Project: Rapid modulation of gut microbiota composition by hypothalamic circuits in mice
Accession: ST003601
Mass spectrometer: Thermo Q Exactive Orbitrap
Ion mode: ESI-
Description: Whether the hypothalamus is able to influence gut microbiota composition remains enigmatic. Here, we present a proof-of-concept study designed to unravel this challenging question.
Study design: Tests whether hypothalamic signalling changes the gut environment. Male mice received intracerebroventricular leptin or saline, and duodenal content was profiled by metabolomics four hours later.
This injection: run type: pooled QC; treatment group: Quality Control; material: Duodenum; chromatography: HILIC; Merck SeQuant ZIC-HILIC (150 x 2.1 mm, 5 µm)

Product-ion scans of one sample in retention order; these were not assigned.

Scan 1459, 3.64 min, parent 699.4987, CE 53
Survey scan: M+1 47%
mz         Intensity
---------------------
52.0351    331
78.9594    10000
79.1020    381
257.7914   444
259.0289   499
283.2650   1136
512.2733   468
699.4988   1149

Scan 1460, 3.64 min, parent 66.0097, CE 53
mz         Intensity
---------------------
54.0198    128
58.0095    138
63.8927    143
66.0098    10000

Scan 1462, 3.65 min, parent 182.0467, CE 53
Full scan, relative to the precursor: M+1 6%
mz         Intensity
---------------------
82.0325    2896
91.9921    4705
103.9582   2903
108.0469   10000
119.9817   2720
138.0576   6021

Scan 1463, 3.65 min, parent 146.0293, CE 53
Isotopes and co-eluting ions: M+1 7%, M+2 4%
mz         Intensity
---------------------
53.9551    5684
58.0888    5361
59.0137    5981
63.9355    5244
85.0299    10000
91.9889    6860

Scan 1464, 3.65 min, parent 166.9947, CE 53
mz         Intensity
---------------------
56.5484    2404
59.6266    2507
66.6896    2529
68.9959    10000
91.9912    4539
96.2690    2091
101.4311   1938
141.2787   2233

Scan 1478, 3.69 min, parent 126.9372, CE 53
mz         Intensity
---------------------
69.5031    988
82.9465    10000

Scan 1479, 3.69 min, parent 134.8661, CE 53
mz         Intensity
---------------------
89.0249    1663
92.0262    1915
99.9266    622
103.9488   589
124.1117   582
134.8667   10000

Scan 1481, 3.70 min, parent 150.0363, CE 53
mz         Intensity
---------------------
91.9896    10000
106.0059   6882
109.9928   4407

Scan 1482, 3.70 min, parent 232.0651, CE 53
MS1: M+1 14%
mz         Intensity
---------------------
65.9678    862
79.9578    10000
80.9657    6943
81.9161    929
91.9932    3518
200.1642   1069
232.0656   1384

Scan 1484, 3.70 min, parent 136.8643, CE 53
mz         Intensity
---------------------
55.1564    1847
62.8727    2209
65.2024    1907
67.3422    1907
74.3781    1938
89.7881    2251
105.5828   1963
109.7818   2006
113.3450   2140
123.3172   2268
136.8642   10000

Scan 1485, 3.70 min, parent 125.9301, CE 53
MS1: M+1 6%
mz         Intensity
---------------------
91.9885    8315
91.9933    10000
104.9241   4998
125.9301   7632

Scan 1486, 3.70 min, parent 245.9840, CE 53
mz         Intensity
---------------------
61.9883    10000
67.0228    1268
91.9910    3020
151.8973   1278

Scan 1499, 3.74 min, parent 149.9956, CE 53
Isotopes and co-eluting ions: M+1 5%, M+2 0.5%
mz         Intensity
---------------------
57.9686    2122
88.0798    2198
106.0061   5933
122.9529   2664
135.8822   2188
149.9957   10000

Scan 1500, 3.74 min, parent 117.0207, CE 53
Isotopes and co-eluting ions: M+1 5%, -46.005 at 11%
mz         Intensity
---------------------
73.0297    10000
90.0108    674
91.9901    2185
99.0097    833
117.0210   2218

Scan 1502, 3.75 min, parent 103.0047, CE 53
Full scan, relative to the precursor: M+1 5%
mz         Intensity
---------------------
52.6943    1333
59.0138    10000
61.9885    2961
65.3220    1201
78.7332    1142
80.4063    1343
91.9911    2515

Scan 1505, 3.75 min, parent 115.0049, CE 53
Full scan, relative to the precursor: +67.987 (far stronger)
mz         Intensity
---------------------
51.4421    7109
55.4746    7529
80.4995    9780
91.9891    10000
91.9940    8916
96.4198    9468

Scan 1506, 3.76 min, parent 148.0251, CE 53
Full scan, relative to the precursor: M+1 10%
mz         Intensity
---------------------
51.1650    6333
73.1307    6890
91.5610    7158
91.9914    10000
98.0944    7598
110.5602   7900

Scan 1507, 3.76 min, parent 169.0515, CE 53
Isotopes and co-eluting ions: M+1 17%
mz         Intensity
---------------------
71.1346    2937
91.9899    10000
91.9947    3965

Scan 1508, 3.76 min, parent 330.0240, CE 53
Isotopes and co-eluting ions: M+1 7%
mz         Intensity
---------------------
50.0721    3025
68.9199    4712
68.9958    6880
91.9879    4871
91.9931    10000
118.9092   3423
122.0311   4263
189.1960   4219
239.1274   4451
286.0994   4897
319.9606   4504

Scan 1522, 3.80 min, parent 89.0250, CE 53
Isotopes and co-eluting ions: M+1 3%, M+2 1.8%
mz         Intensity
---------------------
71.0140    321
87.0095    131
89.0251    10000

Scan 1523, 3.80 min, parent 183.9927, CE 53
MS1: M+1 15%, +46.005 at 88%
mz         Intensity
---------------------
68.9958    10000
69.9992    4961
112.9868   934
113.0316   474
113.9903   2896
133.1280   553

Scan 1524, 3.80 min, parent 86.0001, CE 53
mz         Intensity
---------------------
53.1973    486
54.1005    510
56.6741    481
64.4125    574
82.3050    537
86.0002    10000

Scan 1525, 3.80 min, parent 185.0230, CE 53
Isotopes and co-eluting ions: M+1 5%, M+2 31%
mz         Intensity
---------------------
68.9957    10000
78.8943    3223
91.9921    4514
105.9783   3301

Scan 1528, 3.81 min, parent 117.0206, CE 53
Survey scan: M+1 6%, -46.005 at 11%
mz         Intensity
---------------------
53.5138    7163
56.1215    7334
89.7595    7344
91.9898    10000
93.0695    8203

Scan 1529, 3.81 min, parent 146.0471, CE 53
mz         Intensity
---------------------
57.4470    8013
57.7534    7710
63.2161    7490
85.7675    9185
108.0959   10000

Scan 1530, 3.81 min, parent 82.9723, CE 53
mz         Intensity
---------------------
56.2077    9708
56.8569    10000

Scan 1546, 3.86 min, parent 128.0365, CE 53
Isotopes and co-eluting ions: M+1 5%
mz         Intensity
---------------------
59.0898    2498
63.9064    2810
63.9097    2544
66.9816    2494
91.9883    8062
91.9942    5073
113.8868   2744
128.0366   10000

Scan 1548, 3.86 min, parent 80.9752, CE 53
mz         Intensity
---------------------
51.5129    8228
52.0316    7147
60.1313    9739
63.8322    10000
75.3347    8645

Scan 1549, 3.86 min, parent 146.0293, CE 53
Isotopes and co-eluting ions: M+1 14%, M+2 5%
mz         Intensity
---------------------
59.5997    8276
60.6549    8794
69.2389    8706
74.3737    7861
105.5745   9023
106.0027   9199
119.7684   10000

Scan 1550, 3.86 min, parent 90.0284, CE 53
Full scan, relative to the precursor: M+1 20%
mz         Intensity
---------------------
51.1802    3672
59.6214    3901
88.0874    4495
88.3674    4001
90.0283    10000
